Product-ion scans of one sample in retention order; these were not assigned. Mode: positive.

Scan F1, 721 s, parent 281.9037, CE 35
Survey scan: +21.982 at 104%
61.948 46%
90.976 100%
214.266 42%
233.234 46%
241.265 48%
260.216 61%

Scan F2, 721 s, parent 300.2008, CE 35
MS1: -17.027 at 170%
96.888 57%
112.086 97%
146.043 63%
155.031 59%
178.892 100%
206.887 89%
280.764 61%

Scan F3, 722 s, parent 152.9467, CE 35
56.524 45%
57.295 40%
64.170 46%
69.596 44%
98.404 45%
136.176 45%
147.327 43%
147.337 63%
147.346 76%
147.356 100%
147.365 82%
147.374 54%
147.384 60%

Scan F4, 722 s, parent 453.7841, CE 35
70.275 30%
71.652 27%
81.353 29%
95.851 26%
152.562 26%
173.461 100%
178.254 29%
188.762 26%
197.397 31%
357.434 30%

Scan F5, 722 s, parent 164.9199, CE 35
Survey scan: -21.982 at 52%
51.056 40%
55.574 38%
73.777 39%
74.844 37%
83.019 36%
137.594 37%
147.335 42%
147.343 68%
147.352 51%
147.360 100%
147.370 53%
147.378 64%
151.942 42%
157.463 42%

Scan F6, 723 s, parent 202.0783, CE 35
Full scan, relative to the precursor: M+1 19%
81.069 3%
86.096 12%
105.983 3%
202.077 100%

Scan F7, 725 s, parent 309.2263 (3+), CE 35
128.984 18%
130.628 16%
146.904 20%
150.551 20%
163.668 16%
173.459 100%
195.424 20%
197.314 21%
234.134 21%
249.466 25%
317.542 23%
700.731 25%
795.942 25%
874.943 23%

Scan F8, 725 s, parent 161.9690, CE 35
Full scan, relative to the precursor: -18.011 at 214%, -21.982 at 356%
54.615 51%
63.922 41%
72.946 38%
73.400 38%
79.206 38%
105.979 43%
107.615 36%
147.334 40%
147.344 55%
147.354 92%
147.363 100%
147.373 54%
148.287 42%

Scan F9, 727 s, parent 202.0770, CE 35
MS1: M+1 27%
58.065 7%
74.904 4%
74.960 3%
86.096 6%
110.889 3%
202.077 100%

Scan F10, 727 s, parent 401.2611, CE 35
65.957 45%
89.059 100%
133.896 56%
187.129 67%
291.077 51%
313.240 54%
325.027 55%
395.174 57%

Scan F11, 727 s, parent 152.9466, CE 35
52.616 45%
78.329 42%
88.930 52%
94.205 39%
106.539 43%
111.983 43%
125.746 45%
147.340 41%
147.350 69%
147.359 100%
147.368 80%
147.376 52%

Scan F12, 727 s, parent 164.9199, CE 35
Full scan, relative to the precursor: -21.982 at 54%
50.629 41%
50.760 38%
63.492 43%
68.410 41%
94.642 39%
136.366 44%
147.342 77%
147.351 59%
147.361 100%
147.368 96%
147.378 65%

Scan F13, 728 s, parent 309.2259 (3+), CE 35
166.960 47%
173.464 93%
175.286 48%
193.800 44%
245.419 43%
252.325 51%
257.875 100%
285.870 57%
367.228 52%
451.985 58%
510.205 54%
604.199 64%
711.806 58%
738.282 53%

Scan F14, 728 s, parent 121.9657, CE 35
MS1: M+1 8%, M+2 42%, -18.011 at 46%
93.057 100%
94.064 55%
105.069 51%

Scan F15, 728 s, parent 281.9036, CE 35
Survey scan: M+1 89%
59.281 41%
61.142 42%
73.330 45%
78.068 38%
90.976 100%
112.791 49%
130.407 46%
172.826 46%
173.457 73%
173.464 76%

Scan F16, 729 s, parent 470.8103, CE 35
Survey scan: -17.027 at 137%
67.000 12%
70.202 12%
87.210 11%
88.714 11%
93.693 12%
104.728 11%
108.817 11%
114.678 11%
131.874 11%
142.674 12%
145.808 13%
147.761 10%
173.459 100%

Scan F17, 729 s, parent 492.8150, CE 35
78.035 55%
197.118 56%
288.920 100%
312.142 64%
316.796 86%

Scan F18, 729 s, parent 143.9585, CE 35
84.959 92%
98.096 100%
113.147 69%
116.971 82%

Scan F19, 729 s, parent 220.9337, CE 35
77.075 26%
90.976 100%
92.944 20%
117.069 30%
171.189 22%

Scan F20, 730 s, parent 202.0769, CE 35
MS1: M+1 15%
86.096 5%
93.091 3%
131.029 3%
139.059 3%
186.027 3%
202.077 100%

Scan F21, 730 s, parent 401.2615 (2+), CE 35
89.059 45%
129.142 44%
147.197 41%
147.343 44%
147.351 80%
147.360 100%
147.368 74%
147.377 71%
147.385 43%
173.459 79%
242.723 42%
460.007 47%
469.734 46%
686.259 47%

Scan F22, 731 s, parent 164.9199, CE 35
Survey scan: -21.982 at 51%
53.260 87%
60.731 82%
70.512 90%
84.924 100%
95.465 81%
97.154 88%
121.729 85%
128.884 97%
129.335 79%

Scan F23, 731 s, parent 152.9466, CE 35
50.901 67%
50.990 78%
61.952 78%
80.049 100%
98.952 79%
107.000 99%
108.044 83%
112.923 84%

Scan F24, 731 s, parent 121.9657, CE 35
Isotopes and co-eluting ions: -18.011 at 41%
87.019 80%
93.057 100%
94.065 77%
105.989 72%

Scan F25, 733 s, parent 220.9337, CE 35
60.966 15%
85.996 18%
90.976 100%

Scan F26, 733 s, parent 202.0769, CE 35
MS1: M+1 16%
58.065 6%
102.091 3%
145.986 3%
162.039 4%
190.230 3%
195.196 3%
202.077 100%

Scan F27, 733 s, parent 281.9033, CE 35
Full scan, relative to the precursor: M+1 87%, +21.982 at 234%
87.080 69%
90.976 100%
116.010 82%
134.096 88%

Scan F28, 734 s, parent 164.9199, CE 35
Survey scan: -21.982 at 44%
54.896 98%
83.072 99%
136.960 100%

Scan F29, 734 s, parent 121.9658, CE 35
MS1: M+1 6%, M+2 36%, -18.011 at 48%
50.001 60%
57.059 63%
80.049 100%

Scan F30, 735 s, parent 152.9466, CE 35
54.364 54%
66.896 46%
70.675 43%
70.810 44%
77.846 45%
99.204 44%
99.281 43%
111.877 43%
147.334 45%
147.342 61%
147.352 100%
147.361 91%
147.370 67%
147.378 75%

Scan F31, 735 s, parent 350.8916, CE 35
90.976 100%
168.093 91%
171.031 99%
325.073 85%

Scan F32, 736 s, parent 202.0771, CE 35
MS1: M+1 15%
53.431 3%
54.883 3%
64.383 4%
64.843 3%
77.119 3%
77.134 3%
86.096 5%
93.021 3%
173.457 15%
180.684 4%
202.077 100%

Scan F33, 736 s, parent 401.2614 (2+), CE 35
133.085 58%
147.343 76%
147.353 100%
147.362 92%
147.372 85%
147.382 63%
173.463 84%
266.036 64%
290.298 60%
358.023 62%
371.308 61%
420.179 64%
468.000 69%
676.551 70%

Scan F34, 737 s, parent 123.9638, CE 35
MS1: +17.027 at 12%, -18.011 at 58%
59.048 73%
96.044 100%

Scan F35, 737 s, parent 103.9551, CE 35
58.065 100%
60.080 26%
62.929 95%
78.945 25%
87.063 30%

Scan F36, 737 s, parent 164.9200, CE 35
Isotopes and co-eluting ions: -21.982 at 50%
80.879 73%
112.847 88%
156.013 79%
164.920 100%

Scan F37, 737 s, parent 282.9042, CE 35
64.892 54%
77.879 55%
89.059 100%
93.904 69%
133.085 97%
190.913 55%
196.044 52%

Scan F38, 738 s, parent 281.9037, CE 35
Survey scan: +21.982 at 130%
67.054 66%
83.901 72%
87.044 100%
93.105 72%
172.070 69%
189.823 74%
219.882 74%
246.305 80%
249.941 88%
264.238 70%
273.915 70%

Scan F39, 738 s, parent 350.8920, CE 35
61.008 53%
77.078 48%
90.976 100%
102.055 50%
118.142 52%
194.882 50%
285.944 55%
309.091 51%

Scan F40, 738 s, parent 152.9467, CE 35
72.924 54%
102.021 100%
108.044 73%
129.071 53%

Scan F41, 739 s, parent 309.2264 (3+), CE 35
150.860 26%
166.054 28%
172.706 26%
173.456 88%
173.465 100%
203.340 29%
225.319 26%
257.944 29%
315.339 29%
540.051 31%
644.620 30%
712.456 30%
752.931 36%
785.382 32%

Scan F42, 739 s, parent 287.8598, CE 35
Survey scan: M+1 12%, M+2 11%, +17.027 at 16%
60.014 83%
78.061 100%
92.116 70%
236.821 81%

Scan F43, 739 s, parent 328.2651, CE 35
75.026 27%
89.059 23%
93.036 67%
98.984 100%
108.136 16%
115.891 18%
117.072 18%
133.085 19%
193.999 20%
197.127 16%
216.811 15%
261.720 17%
283.175 24%
310.039 17%

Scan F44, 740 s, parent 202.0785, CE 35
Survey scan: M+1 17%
54.060 4%
81.001 4%
117.890 4%
202.077 100%

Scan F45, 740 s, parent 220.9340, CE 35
90.976 100%
156.136 25%
210.203 28%
218.002 28%

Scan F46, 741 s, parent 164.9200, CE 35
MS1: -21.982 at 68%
58.509 81%
59.371 94%
68.391 81%
76.562 100%
84.449 75%
85.910 95%
113.912 80%

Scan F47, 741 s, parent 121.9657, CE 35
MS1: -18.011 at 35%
52.636 71%
55.191 75%
60.528 66%
76.674 67%
81.814 75%
93.057 100%
98.538 80%
107.505 98%
108.940 81%

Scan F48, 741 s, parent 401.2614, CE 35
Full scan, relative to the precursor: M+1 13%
87.087 78%
89.059 100%
160.826 71%
179.963 74%
206.203 85%
220.925 81%
256.789 88%
271.718 78%
306.944 95%
311.190 74%
352.950 78%

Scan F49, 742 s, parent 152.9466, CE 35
104.879 65%
108.044 100%
140.974 67%

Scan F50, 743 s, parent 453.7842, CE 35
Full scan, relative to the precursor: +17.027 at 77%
113.014 76%
144.823 79%
228.191 82%
241.066 100%
248.900 73%
255.731 80%
264.107 75%
417.803 94%

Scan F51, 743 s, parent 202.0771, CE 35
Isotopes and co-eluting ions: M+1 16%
87.888 3%
149.932 3%
153.057 3%
158.949 3%
202.077 100%

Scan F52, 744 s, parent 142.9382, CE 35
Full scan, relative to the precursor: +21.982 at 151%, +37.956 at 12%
54.080 96%
74.076 85%
101.980 100%
103.888 98%

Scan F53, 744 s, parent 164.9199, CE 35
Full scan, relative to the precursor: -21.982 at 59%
55.919 92%
96.890 84%
99.981 97%
164.920 100%

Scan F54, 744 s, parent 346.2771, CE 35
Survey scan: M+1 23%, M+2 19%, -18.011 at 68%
69.998 26%
75.026 82%
93.036 100%
112.116 20%
117.072 59%
126.000 22%
160.021 20%
164.920 45%
167.081 19%
204.806 21%
286.217 26%
292.845 21%
304.229 88%
331.915 19%

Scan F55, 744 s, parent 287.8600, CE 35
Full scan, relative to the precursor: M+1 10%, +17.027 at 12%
82.910 65%
97.921 67%
118.120 100%
160.940 83%
273.087 69%
278.127 67%

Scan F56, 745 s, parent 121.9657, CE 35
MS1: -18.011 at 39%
93.057 100%
94.065 73%
96.973 50%
105.069 61%

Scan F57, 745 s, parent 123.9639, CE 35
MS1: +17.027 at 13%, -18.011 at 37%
57.891 48%
59.887 50%
112.039 100%

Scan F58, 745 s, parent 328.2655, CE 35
75.026 45%
82.977 13%
93.036 51%
98.984 100%
117.072 25%
166.211 15%
199.977 14%
206.015 16%
260.873 16%
300.773 16%
300.823 16%

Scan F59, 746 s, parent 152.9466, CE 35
52.125 81%
73.465 84%
73.597 75%
74.394 87%
78.771 92%
80.421 100%
93.419 85%
108.471 91%
144.337 84%

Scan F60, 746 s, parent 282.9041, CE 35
89.059 100%
133.085 38%
158.966 32%
159.897 27%
191.177 34%
229.253 27%
244.844 34%

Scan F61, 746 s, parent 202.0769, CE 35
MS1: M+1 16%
55.078 3%
69.061 3%
78.107 3%
202.077 100%

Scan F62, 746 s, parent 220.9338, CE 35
53.624 22%
74.019 22%
76.675 27%
90.976 100%
99.642 31%
144.327 26%
147.335 26%
147.345 39%
147.354 48%
147.363 45%
147.372 37%
147.381 28%
173.457 42%
173.465 43%

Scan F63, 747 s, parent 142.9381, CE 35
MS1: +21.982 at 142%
51.232 76%
52.508 76%
53.638 76%
55.251 83%
63.588 100%
68.270 84%
73.695 93%

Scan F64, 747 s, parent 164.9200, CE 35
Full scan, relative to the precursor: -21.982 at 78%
107.127 99%
118.005 96%
120.836 95%
128.996 100%

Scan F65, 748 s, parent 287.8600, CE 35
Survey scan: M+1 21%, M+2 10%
63.478 33%
91.351 37%
95.122 34%
127.360 33%
133.602 35%
147.339 52%
147.347 69%
147.357 100%
147.366 64%
147.375 50%
147.385 38%
154.723 38%
168.493 39%
173.458 53%

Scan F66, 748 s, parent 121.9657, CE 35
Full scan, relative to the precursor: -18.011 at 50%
62.929 80%
94.065 100%
97.049 81%

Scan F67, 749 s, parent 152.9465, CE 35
50.814 82%
54.847 66%
59.133 100%
61.216 71%
67.680 81%
78.101 90%
98.502 73%
99.965 91%
104.678 75%
123.201 77%
141.488 79%
147.525 82%

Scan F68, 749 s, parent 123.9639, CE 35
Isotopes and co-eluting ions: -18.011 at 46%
61.972 68%
86.988 82%
96.044 82%
112.039 100%

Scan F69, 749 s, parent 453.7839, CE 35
147.034 82%
221.746 98%
287.841 100%
288.014 92%
310.089 98%

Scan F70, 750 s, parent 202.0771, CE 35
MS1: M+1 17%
52.379 3%
55.192 3%
64.582 3%
70.534 3%
73.669 3%
85.064 4%
108.150 3%
111.466 3%
121.384 3%
149.256 3%
158.421 4%
173.461 15%
176.680 4%
202.077 100%

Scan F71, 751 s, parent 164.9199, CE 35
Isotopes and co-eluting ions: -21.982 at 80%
51.111 36%
71.777 41%
74.835 37%
76.874 39%
78.371 40%
164.920 100%

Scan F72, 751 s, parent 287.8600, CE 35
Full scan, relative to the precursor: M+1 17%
57.699 24%
60.484 27%
60.486 37%
76.258 28%
96.479 33%
105.705 29%
161.507 32%
173.457 100%
173.466 70%
183.075 27%
248.652 28%
253.597 28%

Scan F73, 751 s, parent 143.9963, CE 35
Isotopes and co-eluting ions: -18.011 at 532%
54.058 45%
82.115 53%
84.959 100%
98.096 55%
114.117 42%
115.038 45%
115.063 48%
116.971 84%
123.107 52%

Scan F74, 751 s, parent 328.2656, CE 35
75.026 40%
78.091 12%
89.059 16%
91.047 12%
92.006 12%
93.036 40%
98.984 100%
117.072 22%
171.969 14%
193.997 16%
248.955 13%
283.175 20%
322.204 14%

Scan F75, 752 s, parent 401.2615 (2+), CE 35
89.059 96%
122.554 54%
130.538 57%
131.070 52%
133.085 72%
137.082 54%
171.131 59%
173.459 100%
173.467 67%
174.024 63%
216.841 80%
364.424 78%
474.956 81%
510.378 93%

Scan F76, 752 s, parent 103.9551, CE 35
58.065 80%
62.929 100%
87.063 43%
87.997 40%

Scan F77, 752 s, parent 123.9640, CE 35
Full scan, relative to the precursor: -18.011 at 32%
96.044 55%
107.029 54%
112.039 100%

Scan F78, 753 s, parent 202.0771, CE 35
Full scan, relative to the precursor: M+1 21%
69.973 3%
88.029 3%
107.109 4%
176.000 4%
202.077 100%

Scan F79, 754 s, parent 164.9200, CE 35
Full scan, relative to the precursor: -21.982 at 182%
59.740 39%
66.319 34%
74.517 38%
82.199 34%
97.335 40%
126.946 36%
131.364 40%
147.331 36%
147.349 49%
147.357 100%
147.367 63%
147.376 52%
147.385 46%
154.132 40%

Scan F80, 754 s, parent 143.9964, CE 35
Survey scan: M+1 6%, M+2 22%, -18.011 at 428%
64.921 36%
81.066 37%
84.959 71%
98.096 100%

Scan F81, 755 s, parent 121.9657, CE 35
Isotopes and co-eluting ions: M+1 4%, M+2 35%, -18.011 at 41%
62.929 100%
75.881 78%
93.070 64%
94.065 90%

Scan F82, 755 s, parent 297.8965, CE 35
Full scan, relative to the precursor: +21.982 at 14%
87.044 100%
143.852 77%
185.038 69%
251.968 67%

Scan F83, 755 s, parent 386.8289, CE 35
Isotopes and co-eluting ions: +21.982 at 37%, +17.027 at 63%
111.889 26%
140.087 25%
168.111 26%
185.127 25%
190.208 26%
208.905 100%
257.164 26%
290.877 25%
314.994 25%

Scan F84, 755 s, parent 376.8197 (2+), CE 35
137.841 48%
147.355 100%
147.364 69%
147.374 57%
152.432 48%
173.459 77%
173.465 49%
213.615 48%
296.861 69%
399.891 54%
440.436 60%
514.365 55%
546.028 51%
659.752 58%

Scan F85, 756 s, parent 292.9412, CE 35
98.903 89%
101.059 100%
114.986 78%
191.157 79%
227.030 86%

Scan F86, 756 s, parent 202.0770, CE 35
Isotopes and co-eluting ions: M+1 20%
102.091 4%
127.901 3%
192.024 4%
195.037 3%
202.077 100%

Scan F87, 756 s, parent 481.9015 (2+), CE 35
147.345 18%
147.354 19%
147.362 22%
147.371 17%
173.457 19%
173.464 20%
268.940 26%
269.925 100%
292.941 14%
366.908 20%
653.142 12%
674.461 13%
776.929 12%
886.601 15%

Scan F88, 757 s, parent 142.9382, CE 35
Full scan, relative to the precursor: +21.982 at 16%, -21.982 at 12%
53.033 46%
93.059 45%
118.967 100%

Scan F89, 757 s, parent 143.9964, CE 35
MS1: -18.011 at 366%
58.065 51%
62.977 52%
82.042 51%
84.959 100%
89.972 52%
92.063 58%
98.096 94%
104.011 47%
116.971 66%
131.160 49%

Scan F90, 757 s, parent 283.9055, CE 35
66.043 40%
73.028 54%
86.969 38%
89.059 66%
106.966 100%
123.993 43%
124.976 61%
125.165 37%
133.085 70%
174.091 36%
234.039 38%
239.148 40%
256.260 40%
272.899 36%

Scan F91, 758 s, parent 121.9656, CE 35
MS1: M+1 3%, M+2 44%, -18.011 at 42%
62.059 53%
73.088 46%
80.049 57%
84.904 51%
93.057 100%
94.065 58%
96.114 61%

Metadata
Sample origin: Homo sapiens
Mass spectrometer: Obitrap ID-X Tribrid
Sample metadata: time: 834 days post-mortem; decomposition stage: Skeletonised; method: HILIC, positive ESI, metabolomics; material: tibial bone; clinical group: deceased body donor
Data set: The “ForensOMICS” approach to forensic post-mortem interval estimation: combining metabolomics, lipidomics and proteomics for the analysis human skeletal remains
